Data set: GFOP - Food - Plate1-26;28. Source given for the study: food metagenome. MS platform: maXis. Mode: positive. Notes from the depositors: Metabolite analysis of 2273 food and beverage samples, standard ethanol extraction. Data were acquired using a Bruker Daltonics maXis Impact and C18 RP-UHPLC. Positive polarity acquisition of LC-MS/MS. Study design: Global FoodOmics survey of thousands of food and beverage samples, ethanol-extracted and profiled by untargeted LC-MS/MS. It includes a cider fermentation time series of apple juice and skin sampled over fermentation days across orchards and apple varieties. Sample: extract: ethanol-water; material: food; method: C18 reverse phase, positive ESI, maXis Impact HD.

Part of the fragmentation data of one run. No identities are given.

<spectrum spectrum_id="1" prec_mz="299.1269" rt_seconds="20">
<mz>152.056 184.064 150.058 104.107 104.053 133.032 102.056 135.028 136.074 130.051 116.072 182.082</mz>
<intensity>100 48 43 25 18 17 7 7 6 5 4 4</intensity>
</spectrum>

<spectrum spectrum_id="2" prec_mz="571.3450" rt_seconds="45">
<mz>245.113 571.347 327.239 183.149 129.102 344.182 299.244 309.229 200.176 246.116 228.169 328.241 84.081 294.139 310.210 292.199 184.150 300.251 247.116 345.186 101.107 211.143 197.130</mz>
<intensity>100 96 73 63 36 33 26 21 19 16 15 15 13 9 8 8 7 7 7 5 5 5 4</intensity>
</spectrum>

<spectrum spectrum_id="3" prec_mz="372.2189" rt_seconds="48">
<mz>129.102 86.098 226.156 185.163 148.058 256.091 116.071 84.082 131.083 313.187 167.079 370.172 198.122 257.091 130.047 244.126 70.066 186.170 130.101 197.127 159.077 243.139 183.112 130.079 157.099 209.054 123.047 281.017</mz>
<intensity>100 56 33 31 24 21 18 17 16 16 11 11 11 10 9 8 8 7 7 7 7 6 6 6 6 6 6 6</intensity>
</spectrum>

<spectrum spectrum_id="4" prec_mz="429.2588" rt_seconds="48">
<mz>129.101 226.154 351.216 377.205 130.107 84.081 351.712 325.223 228.168 72.081 240.135 157.099 356.271 291.687 102.054 70.066 231.095 238.155 227.157 258.145 120.065</mz>
<intensity>100 17 16 12 12 10 9 8 8 7 7 7 5 5 5 5 4 4 4 4 4</intensity>
</spectrum>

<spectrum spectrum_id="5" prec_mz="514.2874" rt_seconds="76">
<mz>245.113 199.144 171.148 316.150 246.115 187.105 231.096 169.098 70.067 200.147 141.103</mz>
<intensity>100 29 27 18 18 10 6 6 6 5 5</intensity>
</spectrum>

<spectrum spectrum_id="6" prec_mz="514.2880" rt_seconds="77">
<mz>245.113 199.144 316.151 171.149 246.115 141.102</mz>
<intensity>100 19 18 18 12 7</intensity>
</spectrum>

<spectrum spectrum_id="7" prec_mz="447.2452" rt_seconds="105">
<mz>173.129 187.143 197.128 201.123 86.097 233.111 215.140 142.122 183.116 72.082 174.133 101.072 234.112 296.198 202.128 188.146 334.169 134.044 268.202 129.104</mz>
<intensity>100 45 40 36 31 26 24 15 11 10 9 8 7 7 7 5 5 5 4 4</intensity>
</spectrum>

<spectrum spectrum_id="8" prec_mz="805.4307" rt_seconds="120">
<mz>805.432 431.215 215.138 375.222 187.144 276.157 591.302 530.284 490.253 316.150 413.202 217.081 316.187 502.282 432.215 592.303 258.146 512.273 445.195 288.156 659.327 129.104 417.202 641.315 414.202 215.105 229.118 330.167</mz>
<intensity>100 17 10 8 8 7 7 7 4 4 4 4 3 3 3 3 3 3 2 2 2 2 2 2 1 1 1 1</intensity>
</spectrum>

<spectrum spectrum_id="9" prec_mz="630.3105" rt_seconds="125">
<mz>245.114 630.307 299.172 386.204 332.145 186.087 282.145 368.193 612.296 369.176 281.160 350.185 157.097 173.129 254.151 246.117 333.149 341.183 387.209 168.080 185.090 158.091 351.164 370.176 613.301 340.194 201.126 169.059</mz>
<intensity>100 35 31 28 26 21 21 20 19 15 11 11 9 9 8 8 7 7 7 7 7 6 6 6 6 5 5 5</intensity>
</spectrum>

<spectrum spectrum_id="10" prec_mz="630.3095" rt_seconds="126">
<mz>245.113 299.173 386.207 332.143 186.088 368.196 630.309 246.117 369.177 282.143 351.171 333.150 612.297 254.149 185.090 350.180 168.078 387.206 613.299 281.166 340.199 370.182 271.177 341.180 201.121 157.096 158.091 342.189</mz>
<intensity>100 41 37 35 30 29 27 19 17 14 12 11 11 10 10 10 10 9 8 7 6 6 6 6 5 5 5 5</intensity>
</spectrum>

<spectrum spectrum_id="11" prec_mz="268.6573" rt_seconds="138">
<mz>129.103 84.082 120.082 86.097 130.105 240.132 147.115 127.088 233.110 130.081 197.097 204.101</mz>
<intensity>100 46 25 15 12 11 8 7 6 5 5 5</intensity>
</spectrum>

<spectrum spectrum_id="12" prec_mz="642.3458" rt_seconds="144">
<mz>217.118 624.333 642.344 208.109 339.202 409.209 408.224 625.336 426.235 209.091 322.175 304.150 173.128 180.114 321.195 381.214 294.183 226.120 181.096 218.121 380.224 626.338 286.137 410.215 185.094 607.317 391.200 340.212</mz>
<intensity>100 85 63 44 32 32 32 28 27 21 19 19 19 17 13 12 12 11 10 10 9 9 8 8 7 7 6 6</intensity>
</spectrum>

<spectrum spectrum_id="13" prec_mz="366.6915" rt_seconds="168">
<mz>171.148 148.060 270.107 130.049 199.144 72.081 187.070 288.117 84.045 256.165 157.096 159.075 213.087 102.054 173.127 195.074 128.106 201.125 231.096 185.091 252.096 141.064 341.186 286.138 172.149 183.115 129.102 258.143</mz>
<intensity>100 61 48 46 45 43 43 34 30 29 27 26 24 23 19 16 15 13 12 11 11 10 10 10 9 8 8 8</intensity>
</spectrum>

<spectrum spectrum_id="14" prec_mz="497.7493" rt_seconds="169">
<mz>245.112 110.071 365.192 252.107 186.122 266.124 246.116 70.066 214.118 235.082 157.096 366.197 493.249 155.091 465.186 185.091 348.166 347.180 323.145 437.189 86.095 382.223 332.143 309.670 380.165 148.061 227.098 280.101</mz>
<intensity>100 37 23 19 18 17 12 12 10 10 10 8 8 8 7 7 6 6 6 6 6 5 5 5 5 5 5 5</intensity>
</spectrum>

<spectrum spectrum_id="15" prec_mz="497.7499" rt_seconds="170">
<mz>245.112 110.070 186.123 252.107 70.065 214.120 365.191 246.118 323.147 155.094 266.122 235.082 493.250 348.168 382.219 86.097 186.088 347.182 332.146 280.101 148.061 465.178 437.191 185.093 187.107 227.104 380.168 224.117</mz>
<intensity>100 50 32 25 23 23 20 19 17 15 15 15 14 14 11 11 10 10 9 9 9 9 9 8 7 7 7 7</intensity>
</spectrum>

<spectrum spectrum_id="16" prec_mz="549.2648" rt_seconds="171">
<mz>217.118 191.117 120.080 297.107 219.112 285.119 255.095 331.159 333.157 218.120 314.134 489.194 199.108 262.119 192.120 298.110 220.116 313.150 70.065 532.243</mz>
<intensity>100 43 30 28 25 15 15 13 12 10 9 7 7 7 5 5 5 5 5 5</intensity>
</spectrum>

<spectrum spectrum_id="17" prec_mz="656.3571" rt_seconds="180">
<mz>656.358 541.295 230.112 211.143 440.248 183.148 312.191 331.159 523.284 217.117 542.298 294.179 524.285 329.214 422.237 313.148 428.211 116.069 327.161 638.347 412.253 313.192 341.215 441.253 423.239 212.102 199.107 310.140</mz>
<intensity>100 84 78 63 61 59 56 51 40 30 24 22 22 21 19 18 16 15 15 14 13 13 12 10 10 10 10 10</intensity>
</spectrum>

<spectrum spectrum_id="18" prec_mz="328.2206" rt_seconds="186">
<mz>169.132 70.065 197.126 231.168 170.135 72.081</mz>
<intensity>100 33 13 10 8 4</intensity>
</spectrum>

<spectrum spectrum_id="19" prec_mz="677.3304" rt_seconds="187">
<mz>187.142 215.137 431.210 217.080 247.127 316.148 530.279 677.330 463.200 413.200 502.283 512.267 316.183 187.107 350.202 215.103 432.214 148.059 188.146 216.140 399.185 288.153 531.280 659.321 330.163 417.194 189.085 362.153</mz>
<intensity>100 83 67 43 39 35 35 31 27 23 21 19 19 17 16 16 13 13 11 11 10 10 9 9 9 7 7 7</intensity>
</spectrum>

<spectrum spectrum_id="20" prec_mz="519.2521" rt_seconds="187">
<mz>292.127 183.148 293.113 228.132 310.138 205.095 182.080 188.069 247.106 339.203 211.143 117.101 211.107 242.149 194.079 184.151 246.120 101.068 216.096 159.089 198.083 136.076 315.160 402.173 294.117 131.080 70.066 72.081</mz>
<intensity>100 98 55 43 36 36 34 30 27 23 22 22 15 14 13 12 11 11 11 11 10 10 9 9 9 8 8 8</intensity>
</spectrum>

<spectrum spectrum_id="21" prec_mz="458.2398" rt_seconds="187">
<mz>201.122 230.112 129.101 216.132 86.096 345.174 133.060 202.125 229.117 156.100 141.101 213.085 183.110 231.114 327.164 209.090 440.244 286.137 240.133 181.096 184.095 341.143</mz>
<intensity>100 59 28 20 19 13 12 10 10 10 8 7 7 6 6 6 6 5 5 5 5 4</intensity>
</spectrum>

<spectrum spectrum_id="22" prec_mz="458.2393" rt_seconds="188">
<mz>201.122 230.111 129.101 216.132 86.096 345.174 133.059 202.125 156.101 229.115 141.102 231.114 213.085 327.166 183.111 181.096 209.090 286.137 440.249 240.131 184.095</mz>
<intensity>100 61 31 21 17 15 15 11 11 11 9 8 8 7 7 6 6 5 5 4 4</intensity>
</spectrum>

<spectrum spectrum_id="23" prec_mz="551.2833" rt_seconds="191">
<mz>193.095 136.074 217.116 110.070 494.265 221.091 466.273 263.138 244.127 323.169 226.117 129.101 339.199 400.197 194.099 295.164 378.701 352.182 437.248 266.122 183.147 132.100 533.304 235.115 239.145 495.273 251.149 155.091</mz>
<intensity>100 73 33 29 26 23 20 20 17 15 13 12 10 10 10 9 9 8 8 7 7 7 6 6 6 6 5 5</intensity>
</spectrum>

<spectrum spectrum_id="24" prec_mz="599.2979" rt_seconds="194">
<mz>183.147 231.095 341.215 256.127 369.209 342.218 599.297 240.168 184.151 232.098 257.130 70.065 228.132 211.142 155.080 370.213 159.075 357.211 147.075 300.153</mz>
<intensity>100 97 82 73 33 17 12 12 11 11 10 10 9 9 8 7 7 7 5 4</intensity>
</spectrum>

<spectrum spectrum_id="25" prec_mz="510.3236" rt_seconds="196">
<mz>213.121 199.142 171.147 214.124 116.069 197.126</mz>
<intensity>100 26 21 13 9 5</intensity>
</spectrum>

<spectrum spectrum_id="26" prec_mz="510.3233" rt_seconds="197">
<mz>213.121 199.142 171.147 214.124 116.069 197.126</mz>
<intensity>100 27 23 13 9 5</intensity>
</spectrum>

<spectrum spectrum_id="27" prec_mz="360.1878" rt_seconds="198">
<mz>213.120 120.080 217.131 116.069 70.065 245.124 214.123 121.083 263.134 218.133</mz>
<intensity>100 82 48 34 27 9 9 7 6 5</intensity>
</spectrum>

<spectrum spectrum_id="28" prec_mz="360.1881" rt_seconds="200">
<mz>213.121 120.079 217.131 116.069 70.065 229.150 214.124 245.127 121.083 218.135 263.136</mz>
<intensity>100 87 39 38 20 11 10 9 6 5 5</intensity>
</spectrum>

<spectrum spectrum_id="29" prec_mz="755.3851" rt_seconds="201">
<mz>230.110 326.167 227.100 526.281 427.214 555.270 298.172 755.385 527.284 498.287 314.131 413.198 329.178 327.170 231.114 199.105 556.272 228.103 508.271 428.217 244.126 399.219 280.162 201.120 499.290 213.084 385.204</mz>
<intensity>100 67 61 54 29 26 17 16 16 15 13 13 12 12 11 11 8 8 7 6 6 6 5 5 5 4 4</intensity>
</spectrum>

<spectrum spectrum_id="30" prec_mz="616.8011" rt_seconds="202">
<mz>217.116 155.080 403.193 244.162 244.126 397.161 323.168 302.145 269.103 304.147 127.084 120.079 318.162 385.183 375.199 376.165 298.173 341.176 391.169 540.000 218.118 284.136 70.065 358.172 157.096 360.166 226.115 274.151</mz>
<intensity>100 32 27 26 26 20 18 17 16 13 12 11 11 11 11 10 10 9 9 9 9 8 7 7 7 7 7 7</intensity>
</spectrum>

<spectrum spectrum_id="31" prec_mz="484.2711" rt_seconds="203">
<mz>183.147 256.126 341.214 155.079 184.150 70.065 159.074 240.167 211.142 342.217 369.208 217.116 127.086 156.076 116.069 181.095 257.128 197.126 209.090 226.115 228.132 268.161</mz>
<intensity>100 53 34 19 16 15 14 13 12 10 10 7 6 6 5 5 5 5 5 5 4 4</intensity>
</spectrum>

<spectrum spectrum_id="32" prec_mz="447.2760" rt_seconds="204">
<mz>187.141 86.096 197.125 215.136 233.147 142.120 188.143 310.209 152.106 129.100 169.132 316.185 198.129 125.107 147.111 120.062 143.120 226.153 87.099</mz>
<intensity>100 57 49 47 18 13 11 10 9 9 8 6 5 5 4 4 4 4 4</intensity>
</spectrum>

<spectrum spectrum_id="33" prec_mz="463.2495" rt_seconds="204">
<mz>279.130 280.134 157.131 70.065 86.096</mz>
<intensity>100 18 17 11 6</intensity>
</spectrum>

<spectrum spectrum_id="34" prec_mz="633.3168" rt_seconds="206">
<mz>245.110 233.162 389.213 261.156 101.070 120.079 355.156 209.089 148.058 246.113 234.165 356.147 181.094 390.215 84.044 373.167 242.146 262.160 278.182</mz>
<intensity>100 59 34 31 31 29 28 15 12 12 10 10 9 8 8 7 6 5 5</intensity>
</spectrum>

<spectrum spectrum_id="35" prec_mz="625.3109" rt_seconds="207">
<mz>622.020 623.023 217.115 539.998 477.982 209.089 409.203 558.010 173.126</mz>
<intensity>100 26 24 11 5 5 4 4 4</intensity>
</spectrum>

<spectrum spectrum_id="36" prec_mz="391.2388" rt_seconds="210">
<mz>245.109 183.147 129.100 341.250 84.080 70.065 181.131 211.141 197.162 323.239 169.131 200.173 246.113 313.255 297.224 155.152 210.157 197.126 228.167 138.126 324.231 342.253 148.058 306.213 310.209 299.239 101.106 213.156</mz>
<intensity>100 43 34 33 31 29 29 21 21 21 20 19 12 12 10 10 9 9 8 7 7 6 6 6 5 5 5 5</intensity>
</spectrum>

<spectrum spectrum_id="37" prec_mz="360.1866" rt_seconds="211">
<mz>213.120 120.079 200.137 155.115 86.095 116.069 183.110 141.100 70.065 217.129 214.123 132.100 166.084 138.089 201.138 245.125 325.170 171.111 121.082</mz>
<intensity>100 71 50 30 24 24 23 22 17 16 11 9 9 8 7 5 4 4 4</intensity>
</spectrum>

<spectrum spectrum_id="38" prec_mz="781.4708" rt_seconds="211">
<mz>781.471 245.109 537.368 441.228 341.250 538.371 509.374 246.112 554.310 197.162 310.208 442.231 84.080 197.125 211.141 323.238 438.302 313.255 181.131 183.146 510.377</mz>
<intensity>100 60 28 23 13 9 8 7 7 6 5 5 5 4 4 4 3 3 3 3 3</intensity>
</spectrum>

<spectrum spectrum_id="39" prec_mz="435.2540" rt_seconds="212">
<mz>120.079 219.146 247.140 189.120 220.149 121.082 72.081 171.147</mz>
<intensity>100 72 22 18 11 10 8 8</intensity>
</spectrum>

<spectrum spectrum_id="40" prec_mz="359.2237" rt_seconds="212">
<mz>200.136 155.116 86.095 141.100 213.120 183.110 120.079 138.089 166.084 132.100 116.069 70.066 201.139 217.130 325.170 113.106 171.109 110.022 156.118 98.022 214.124 279.167 255.167 245.183 87.054 228.130 228.155 184.112</mz>
<intensity>100 85 58 58 52 49 43 20 18 17 14 12 11 10 10 10 9 8 7 6 6 6 5 5 5 5 4 4</intensity>
</spectrum>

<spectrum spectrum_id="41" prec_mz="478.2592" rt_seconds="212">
<mz>251.147 223.152 166.059 234.120 364.230 110.070 86.096 252.150 178.132 131.116 242.146 166.083 116.069 229.150 365.232 224.154 208.093 225.120 235.123</mz>
<intensity>100 41 34 31 31 17 12 12 12 10 9 9 5 5 5 5 4 4 4</intensity>
</spectrum>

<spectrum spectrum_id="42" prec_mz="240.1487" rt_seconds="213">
<mz>110.070 178.131 223.152 234.120 166.058 116.069 86.095 95.059 70.065 190.131 111.072 93.044 138.064</mz>
<intensity>100 40 15 11 10 9 9 8 7 7 5 5 5</intensity>
</spectrum>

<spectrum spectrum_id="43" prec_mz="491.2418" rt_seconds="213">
<mz>263.135 264.138 201.120 213.120 70.065 229.114 166.084 181.095 209.089</mz>
<intensity>100 18 17 10 9 7 7 5 4</intensity>
</spectrum>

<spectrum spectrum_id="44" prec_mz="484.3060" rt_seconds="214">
<mz>215.136 272.156 155.079 127.085 185.162 216.139 213.156 273.159 484.307 86.095 255.130 385.238 254.146 156.082 226.152 270.177 395.221 169.131 70.065</mz>
<intensity>100 64 58 37 25 13 11 10 7 7 6 6 6 5 5 5 5 4 4</intensity>
</spectrum>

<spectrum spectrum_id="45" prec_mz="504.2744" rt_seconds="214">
<mz>120.079 233.161 227.099 226.115 101.070 261.156 116.068 389.212 234.164 242.146 86.096 84.043 244.125 228.102 121.082 407.220 262.159 131.115 278.182 209.089 181.095 390.216</mz>
<intensity>100 95 79 78 36 32 21 18 17 16 16 15 11 10 9 8 7 7 5 5 5 5</intensity>
</spectrum>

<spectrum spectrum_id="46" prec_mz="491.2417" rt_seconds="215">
<mz>263.135 264.138 201.120 213.119 70.065 187.105 166.084 229.114 181.094 209.089 382.695 102.054 72.080</mz>
<intensity>100 18 18 16 14 11 8 6 6 5 5 5 4</intensity>
</spectrum>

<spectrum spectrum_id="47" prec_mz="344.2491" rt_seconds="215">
<mz>86.095 199.177 231.167 259.151 116.069 276.178 183.146 304.173 70.065 217.130 112.085 185.161 157.106 87.099 227.170</mz>
<intensity>100 30 21 17 15 12 10 8 8 7 5 5 5 5 4</intensity>
</spectrum>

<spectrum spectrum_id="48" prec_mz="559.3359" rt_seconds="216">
<mz>199.177 202.079 227.172 86.095 270.140 316.145 333.172 246.141 429.228 229.114 200.180 174.084 157.058 212.088 314.202 315.160 185.052 298.135 559.335 228.174 201.120 428.242 296.192 288.151 317.149 187.104 446.253 271.143</mz>
<intensity>100 59 49 48 39 38 34 23 20 16 13 13 12 12 11 10 10 8 8 7 7 7 7 6 6 6 6 6</intensity>
</spectrum>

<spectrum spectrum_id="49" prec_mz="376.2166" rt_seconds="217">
<mz>120.079 116.069 233.161 86.095 110.070 129.100 263.135 121.082 197.124 70.065</mz>
<intensity>100 31 18 15 11 10 9 9 6 5</intensity>
</spectrum>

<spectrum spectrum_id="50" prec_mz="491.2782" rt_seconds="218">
<mz>136.073 185.162 279.129 116.069 213.156 86.096 137.077 186.164 280.132 213.121 214.159</mz>
<intensity>100 61 41 40 33 12 10 8 8 6 5</intensity>
</spectrum>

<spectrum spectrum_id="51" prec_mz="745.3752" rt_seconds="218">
<mz>230.109 745.376 516.273 488.279 240.166 183.146 498.264 517.277 341.213 369.207 155.079 489.282 231.112 497.264 403.191 268.161 288.129 120.079 256.125 440.243 306.140 470.269 471.256 317.181 240.094 499.267 213.083</mz>
<intensity>100 61 49 47 21 17 16 15 15 14 14 14 14 13 10 10 8 8 6 6 6 6 5 5 4 4 4</intensity>
</spectrum>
